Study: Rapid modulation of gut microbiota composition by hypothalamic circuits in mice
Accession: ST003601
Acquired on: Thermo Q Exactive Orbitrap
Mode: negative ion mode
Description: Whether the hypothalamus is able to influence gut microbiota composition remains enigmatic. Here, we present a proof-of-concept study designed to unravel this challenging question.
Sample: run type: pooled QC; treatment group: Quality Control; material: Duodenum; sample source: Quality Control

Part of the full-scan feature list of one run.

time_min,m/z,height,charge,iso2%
26.27,144.9786,3.8e4,-,-
26.32,182.9975,1.5e5,-,-
26.32,90.9941,1.3e5,-,-
26.32,266.9246,3.6e4,-,-
26.38,312.9289,2.9e4,-,-
26.43,182.9826,1.7e5,-,-
26.43,187.8706,8.9e4,-,-
26.43,237.9504,7.3e4,-,-
26.43,248.8870,6.4e4,-,-
26.43,130.9935,5.4e4,-,-
26.43,94.0053,4.7e4,-,-
26.43,267.8473,3.6e4,-,-
26.43,210.9696,3.1e4,-,-
26.49,178.9213,6.0e4,-,-
26.54,68.9958,6.1e5,-,-
26.54,90.9811,3.4e5,-,-
26.54,82.9465,6.6e4,-,-
26.54,147.9713,4.1e4,-,-
26.54,245.9021,3.8e4,-,-
26.54,142.0520,3.7e4,-,-
26.54,299.9308,3.6e4,-,-
26.54,114.0208,3.5e4,-,-
26.59,182.9980,1.8e5,-,-
26.59,452.3018,8.2e4,-,-
26.59,286.9507,5.3e4,-,-
26.59,168.9821,4.7e4,-,-
26.59,209.0671,3.1e4,-,-
26.59,325.1843,3.0e4,-,-
26.59,125.0368,2.8e4,-,-
26.59,246.9270,2.6e4,-,-
26.65,228.9822,9.9e4,-,-
26.65,217.8779,6.9e4,-,-
26.65,61.9900,4.9e4,-,-
26.70,159.9730,1.2e5,-,-
26.70,313.9308,5.6e4,-,-
26.70,158.0832,3.7e4,-,-
26.70,335.8910,3.5e4,-,-
26.70,194.0829,3.3e4,-,-
26.75,170.8850,1.0e5,-,-
26.81,90.9965,1.5e5,-,-
26.81,82.9465,6.4e4,-,-
26.81,154.9973,5.1e4,-,-
26.81,154.9294,4.4e4,-,-
26.81,157.9718,3.9e4,-,-
26.81,295.9203,2.5e4,-,-
26.86,91.0183,6.7e4,-,-
26.86,235.8646,5.5e4,-,-
26.86,120.9019,2.7e4,-,-
26.91,90.9811,3.5e5,-,-
26.91,240.9024,1.3e5,-,-
26.91,265.8769,7.8e4,-,-
26.91,191.8631,5.7e4,-,-
26.91,196.9213,4.6e4,-,-
26.91,155.0474,4.3e4,-,-
26.91,299.9191,4.3e4,-,-
26.91,138.8613,4.0e4,-,-
26.91,244.9855,3.6e4,-,-
26.91,316.8745,3.4e4,-,-
26.97,68.9958,6.4e5,-,-
26.97,86.0001,4.7e5,-,-
26.97,236.9535,7.7e4,-,-
26.97,286.9117,6.5e4,-,-
26.97,189.8498,5.8e4,-,-
26.97,101.0255,5.1e4,-,-
26.97,209.9348,4.5e4,-,-
26.97,188.8586,4.1e4,-,-
26.97,159.9874,3.7e4,-,-
26.97,136.0527,3.7e4,-,-
26.97,307.8732,3.5e4,-,-
26.97,375.2755,2.6e4,-,-
27.02,98.0257,5.1e4,-,-
27.02,132.0314,4.8e4,-,-
27.02,192.8563,4.5e4,-,-
27.02,232.9252,4.1e4,-,-
27.08,187.8710,9.6e4,-,-
27.08,183.0050,5.8e4,-,-
27.08,94.0121,5.2e4,-,-
27.08,100.9344,3.8e4,-,-
27.08,265.9114,3.3e4,-,-
27.08,282.8411,3.1e4,-,-
27.13,186.8983,4.4e5,-,-
27.13,122.8955,3.2e5,-,-
27.13,91.0273,3.1e5,-,-
27.13,187.8529,1.1e5,-,-
27.13,401.8988,1.0e5,-,-
27.13,255.9218,4.8e4,-,-
27.13,136.8958,4.7e4,-,-
27.13,238.9321,4.5e4,-,-
27.13,272.9118,4.2e4,-,-
27.13,123.9033,3.0e4,-,-
27.18,212.8853,4.5e5,-,-
27.18,208.9351,3.6e5,-,-
27.18,168.8880,3.1e5,-,-
27.18,124.8923,1.2e5,-,-
27.18,146.9841,8.3e4,-,-
27.18,399.2753,6.3e4,-,-
27.18,459.8579,3.1e4,-,-
27.18,357.8895,3.1e4,-,-
27.18,184.9030,2.3e4,-,-
27.24,68.9958,6.3e5,-,-
